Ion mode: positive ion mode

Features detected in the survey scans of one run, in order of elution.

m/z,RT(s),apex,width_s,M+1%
111.984,604,1.9e1,6,-
241.877,604,2.1e1,9,-
117.967,604,1.0e1,4,-
187.963,604,8.9e0,3,-
158.007,604,8.5e0,4,-
186.956,605,4.4e1,4,-
113.018,605,1.6e1,10,-
112.959,605,1.0e1,2,-
139.989,607,2.8e1,8,-
140.994,607,1.1e1,4,-
100.016,607,9.1e0,3,-
114.971,607,9.1e0,6,-
159.967,607,1.2e1,4,-
415.189,608,3.4e1,2,24
100.511,608,2.7e1,4,-
460.236,609,5.0e1,6,-
337.222,609,3.6e1,3,-
318.290,609,1.1e1,5,-
153.987,609,8.1e0,4,-
186.955,610,3.6e1,3,-
112.519,610,1.3e1,6,-
102.097,610,7.1e0,5,-
163.984,610,6.1e0,6,-
141.963,611,5.0e1,20,-
110.529,611,6.9e0,4,-
112.964,612,9.4e0,4,-
126.965,612,7.0e0,3,-
140.998,612,1.0e1,4,-
127.974,613,6.1e0,3,-
337.217,613,5.5e1,7,-
143.957,613,1.8e1,8,-
113.021,613,8.1e0,4,-
112.959,614,1.4e1,6,-
223.985,614,6.1e0,5,-
184.984,614,1.7e1,15,-
360.299,615,3.7e1,5,-
111.122,615,7.1e0,3,-
111.988,616,1.6e1,16,-
101.076,616,8.1e0,9,-
159.964,616,8.1e0,5,-
111.524,616,2.1e1,15,-
367.626,616,2.0e1,6,-
678.353,616,9.1e0,4,-
335.240,617,4.6e1,6,-
241.880,617,1.3e1,4,-
516.273,617,1.2e1,7,-
100.514,617,2.7e1,15,-
111.984,617,1.5e1,10,-
516.282,617,9.9e0,4,-
155.000,618,1.7e1,3,-
100.016,618,8.1e0,19,-
140.997,619,1.1e1,5,-
140.963,619,7.6e0,2,-
360.297,619,2.6e1,6,-
404.306,619,2.2e1,4,-
114.976,619,1.1e1,3,-
338.239,619,1.0e1,5,-
515.279,620,2.8e1,7,-
113.968,621,4.9e1,8,-
732.235,621,2.7e1,6,-
381.245,621,2.5e1,5,-
733.247,621,2.1e1,4,-
390.289,621,1.4e1,5,-
366.127,622,4.7e1,5,-
262.215,622,1.7e1,5,-
702.320,622,1.5e1,7,-
575.231,622,1.1e1,4,-
368.123,622,4.1e1,6,48
705.780,622,2.8e1,4,100
704.764,622,2.3e1,2,-
143.963,622,1.9e1,7,-
695.353,623,4.5e1,4,-
515.289,623,3.6e1,3,-
367.635,623,2.7e1,4,-
615.251,623,1.9e1,4,-
112.520,623,1.8e1,9,-
568.175,623,1.6e1,5,-
113.020,623,1.0e1,5,-
366.633,623,2.3e1,10,-
112.524,624,1.5e1,5,-
141.005,624,9.1e0,6,-
154.991,625,1.5e1,5,-
101.080,625,8.1e0,7,-
139.991,625,3.2e1,16,-
117.957,626,1.2e1,4,-
141.994,626,1.3e1,3,-
241.884,627,1.3e1,4,-
541.260,627,1.3e1,4,-
492.241,627,3.7e1,4,-
139.986,627,2.3e1,5,-
335.243,628,4.5e1,5,-
453.216,628,7.1e0,5,-
115.969,629,2.0e1,15,-
114.970,629,5.7e0,4,-
130.970,629,3.8e1,11,-
111.987,629,1.6e1,4,-
154.987,629,1.4e1,4,-
169.981,629,1.4e1,4,-
498.243,629,1.3e1,4,-
141.959,630,3.8e1,11,-
128.955,630,3.5e1,9,-
140.996,630,1.6e1,8,-
141.963,631,4.2e1,7,-
452.208,631,3.8e1,4,-
241.880,631,1.5e1,4,-
140.991,631,1.0e1,6,-
492.235,632,5.6e1,10,-
540.262,632,3.1e1,6,-
143.964,632,1.8e1,7,-
102.134,632,6.1e0,4,-
114.974,632,6.1e0,5,-
617.210,633,2.6e1,6,47
261.207,633,2.3e1,3,-
493.247,633,1.7e1,2,-
515.293,633,1.6e1,3,-
620.210,633,6.1e0,3,-
731.231,633,2.8e1,3,-
186.960,634,3.8e1,4,-
113.019,634,1.6e1,5,-
335.239,635,5.2e1,6,-
366.118,636,8.1e0,4,-
140.957,636,6.2e0,4,-
143.959,637,1.9e1,5,-
577.223,637,1.8e1,5,-
139.987,637,2.7e1,6,-
114.977,637,1.0e1,5,-
649.170,637,7.2e0,5,-
596.237,638,1.0e1,6,-
731.232,638,3.9e1,3,-
354.253,638,3.8e1,5,-
701.288,638,2.2e1,5,-
659.312,638,1.7e1,4,-
145.965,639,6.9e0,4,-
241.880,640,1.5e1,5,-
112.960,640,9.1e0,3,-
595.239,640,3.4e1,8,-
617.221,641,3.1e1,5,-
492.225,641,1.2e1,4,-
128.954,641,3.3e1,6,-
186.955,641,3.0e1,7,-
117.965,643,1.1e1,5,-
258.880,643,9.1e0,4,-
130.003,643,6.1e0,4,-
184.980,644,1.8e1,6,-
158.002,644,9.1e0,4,-
110.519,644,6.1e0,4,-
140.992,644,1.5e1,6,-
112.975,644,1.1e1,3,-
111.522,645,2.6e1,11,-
113.016,645,1.4e1,7,-
101.077,646,1.2e1,15,-
171.995,646,1.0e1,3,-
171.153,646,6.1e0,4,-
141.965,647,4.2e1,6,-
186.961,647,4.0e1,4,-
169.979,647,1.3e1,7,-
130.008,648,8.3e0,8,-
165.988,649,9.1e0,4,-
182.981,650,1.6e1,4,-
159.966,650,1.0e1,11,-
153.995,650,6.6e0,2,-
110.023,651,2.8e1,8,-
111.985,652,1.8e1,11,-
113.022,652,1.4e1,3,-
114.980,652,7.1e0,4,-
186.959,654,3.2e1,6,-
130.970,654,3.1e1,27,-
112.521,654,1.9e1,11,-
115.969,655,2.3e1,17,-
154.990,656,2.2e1,2,-
351.132,656,9.1e0,5,-
101.015,656,8.1e0,5,-
110.022,657,3.3e1,89,-
184.983,657,1.9e1,5,-
139.991,657,3.6e1,23,-
111.525,658,3.0e1,12,-
165.985,658,9.1e0,2,-
110.519,658,6.1e0,4,-
102.092,659,6.1e0,7,-
159.970,659,6.8e0,3,-
113.017,660,1.5e1,12,-
184.981,660,2.1e1,4,-
102.034,660,8.1e0,4,-
279.217,662,1.4e1,7,-
331.126,662,1.4e1,5,-
775.366,663,1.7e1,4,-
701.311,663,1.3e1,4,-
169.982,663,1.2e1,4,-
142.995,663,7.1e0,4,-
153.981,663,6.5e0,7,-
577.252,663,8.1e0,3,-
117.964,664,1.4e1,6,-
368.140,664,8.6e0,4,-
128.955,664,3.1e1,11,-
111.523,664,2.7e1,15,-
140.994,665,1.1e1,9,-
186.955,666,2.8e1,9,-
158.004,666,1.1e1,7,-
702.312,667,7.8e0,9,-
137.966,667,7.1e0,5,-
165.990,667,1.2e1,5,-
368.133,668,1.0e1,2,-
507.245,669,8.4e0,3,-
184.980,669,1.8e1,3,-
143.963,670,1.8e1,7,-
156.999,670,6.3e0,5,-
558.134,671,3.0e1,7,-
300.966,671,1.2e1,6,-
267.146,671,1.2e1,5,-
142.980,671,8.1e0,4,-
1009.408,671,3.1e1,6,-
102.093,671,6.0e0,8,-
469.202,672,5.3e1,7,-
982.455,672,3.8e1,6,-
558.124,672,3.4e1,4,-
561.135,672,2.8e1,5,-
559.138,672,3.4e1,9,-
542.283,674,5.7e1,3,-
128.957,674,3.0e1,9,-
186.962,674,2.9e1,4,-
130.966,674,2.0e1,5,-
141.000,674,1.4e1,8,-
114.977,674,6.1e0,8,-
500.237,675,2.7e1,6,-
240.094,675,2.5e1,3,-
470.105,675,7.1e0,4,-
335.147,675,1.1e1,5,-
601.217,676,4.2e1,3,-
1014.938,676,1.5e1,4,-
154.985,676,1.3e1,6,-
1015.217,676,1.1e1,3,-
471.131,676,1.1e1,3,-
632.156,676,3.3e1,4,-
1352.278,676,1.4e1,4,-
112.962,676,9.1e0,4,-
997.503,676,8.1e0,4,-
1358.662,676,6.1e0,5,-
130.971,677,2.7e1,19,-
157.997,677,1.1e1,7,-
622.207,677,1.8e1,4,-
100.015,678,1.2e1,7,-
102.032,678,6.1e0,3,-
336.244,678,6.1e0,3,-
199.975,678,6.1e0,4,-
619.207,678,3.2e1,4,-
287.618,678,2.3e1,4,-
568.155,678,1.0e1,2,-
547.765,678,9.1e0,4,-
623.200,678,6.1e0,4,-
113.970,679,4.3e1,6,-
633.160,679,4.3e1,4,-
184.074,679,2.2e1,3,-
165.984,679,1.2e1,9,-
154.992,680,1.5e1,4,-
101.073,680,1.0e1,6,-
553.231,680,6.1e0,4,-
335.245,681,3.3e1,4,-
115.971,681,3.2e1,9,-
113.019,681,1.7e1,14,-
169.978,681,1.0e1,5,-
632.142,682,4.3e1,3,-
581.230,682,2.6e1,3,-
562.232,682,1.9e1,5,-
128.953,682,2.2e1,7,-
158.007,682,1.4e1,4,-
596.261,683,2.6e1,8,-
140.998,683,1.6e1,3,-
617.195,683,1.3e1,4,-
114.016,683,6.1e0,4,-
186.955,683,2.9e1,5,-
544.231,683,1.5e1,3,-
671.128,683,6.1e0,4,-
354.260,684,5.4e1,9,21
571.187,684,1.1e1,8,-
269.162,684,8.1e0,3,-
263.232,684,1.2e1,4,-
571.203,684,1.1e1,8,-
337.256,685,3.4e1,7,-
143.959,685,2.2e1,4,-
139.992,686,3.9e1,11,-
141.979,686,3.2e1,4,-
487.217,687,2.8e1,4,-
102.097,688,7.1e0,5,-
529.216,688,5.0e1,4,-
184.985,688,2.1e1,5,-
287.621,690,1.2e1,2,-
532.180,690,6.1e0,5,-
137.970,690,6.1e0,3,-
186.954,690,3.1e1,4,-
542.280,690,2.9e1,5,-
471.115,690,1.7e1,3,-
100.512,691,3.1e1,31,-
469.199,691,2.1e1,7,-
111.522,691,1.9e1,4,-
159.968,691,1.0e1,4,-
130.968,691,1.9e1,8,-
113.022,693,1.6e1,3,-
487.209,693,5.0e1,6,-
452.210,694,3.1e1,3,-
309.190,694,1.1e1,3,-
139.027,694,7.1e0,6,-
775.364,695,1.8e1,5,-
287.622,695,1.5e1,2,-
1013.451,695,9.1e0,4,-
472.205,695,6.1e0,6,-
568.179,696,1.7e1,5,-
184.982,696,2.2e1,4,-
117.963,697,1.2e1,6,-
139.989,697,4.1e1,5,-
113.017,697,1.7e1,11,-
186.950,698,2.0e1,5,-
311.008,698,1.5e1,3,-
101.018,698,6.1e0,5,-
100.515,699,3.0e1,3,-
619.235,699,2.5e1,5,-
243.199,699,1.7e1,4,-
114.973,700,5.8e0,4,-
111.525,701,2.7e1,10,-
115.971,702,2.4e1,7,-
169.972,702,9.1e0,3,-
677.346,702,6.4e0,4,-
141.960,703,4.2e1,3,-
223.976,703,9.2e0,3,-
653.179,703,8.1e0,5,-
101.514,703,6.1e0,4,-
158.003,704,1.5e1,7,-
579.254,705,3.6e1,6,-
100.013,705,1.2e1,5,-
313.895,705,7.1e0,5,-
597.256,706,5.1e1,9,-
115.967,707,2.4e1,12,-
112.518,707,1.7e1,5,-
142.997,707,6.1e0,5,-
471.143,707,6.1e0,5,-
130.972,707,1.9e1,3,-
1102.455,707,1.2e1,2,-
332.310,707,8.1e0,4,-
110.522,707,7.1e0,4,-
651.124,707,6.1e0,5,-
169.973,708,8.5e0,3,-
100.016,708,1.2e1,3,-
1103.225,708,1.1e1,4,-
523.245,709,1.1e1,2,-
223.986,709,8.1e0,4,-
141.959,711,2.4e1,5,-
156.983,711,1.4e1,5,-
144.982,711,1.0e1,5,-
245.874,711,6.1e0,5,-
113.969,711,4.5e1,29,-
115.964,711,1.7e1,4,-
478.264,711,9.1e0,4,-
110.022,712,2.9e1,25,-
101.509,712,7.0e0,8,-
101.012,712,6.1e0,11,-
149.023,713,7.1e0,4,-
112.519,714,2.1e1,7,-
113.020,714,1.9e1,9,-
145.948,714,1.9e1,4,-
140.995,714,1.8e1,9,-
158.964,715,5.5e1,11,-
137.972,715,1.2e1,4,-
111.523,716,3.6e1,45,-
143.960,716,3.2e1,10,-
115.969,716,2.8e1,12,-
491.124,716,7.1e0,5,-
100.512,717,3.7e1,22,-
113.017,717,2.1e1,11,-
156.984,717,1.1e1,6,-
253.046,717,7.1e0,3,-
184.984,718,3.0e1,6,-
100.967,718,6.1e0,2,-
112.522,718,1.9e1,15,-
113.968,719,4.2e1,25,-
141.964,719,4.3e1,3,-
507.234,719,9.1e0,5,-
110.521,719,7.1e0,4,-
909.399,719,6.1e0,5,-
100.016,720,1.3e1,10,-
455.187,720,2.7e1,11,-
182.959,721,1.5e1,6,-
261.210,722,1.8e1,6,-
145.946,722,1.6e1,4,-
904.432,722,8.1e0,4,-
277.211,722,6.1e0,5,-
101.075,724,1.2e1,13,-
313.890,724,7.1e0,3,-
445.288,725,3.0e1,4,-
102.036,725,8.1e0,8,-
401.268,726,4.6e1,6,-
379.287,726,1.7e1,4,-
114.022,726,6.9e0,6,-
184.980,726,2.7e1,7,-
101.513,726,7.1e0,4,-
149.948,726,7.1e0,4,-
291.250,726,7.1e0,5,-
357.244,727,3.9e1,3,-
137.975,727,1.2e1,5,-
366.300,727,2.0e1,6,-
101.013,727,6.1e0,4,-
158.964,728,4.4e1,5,-
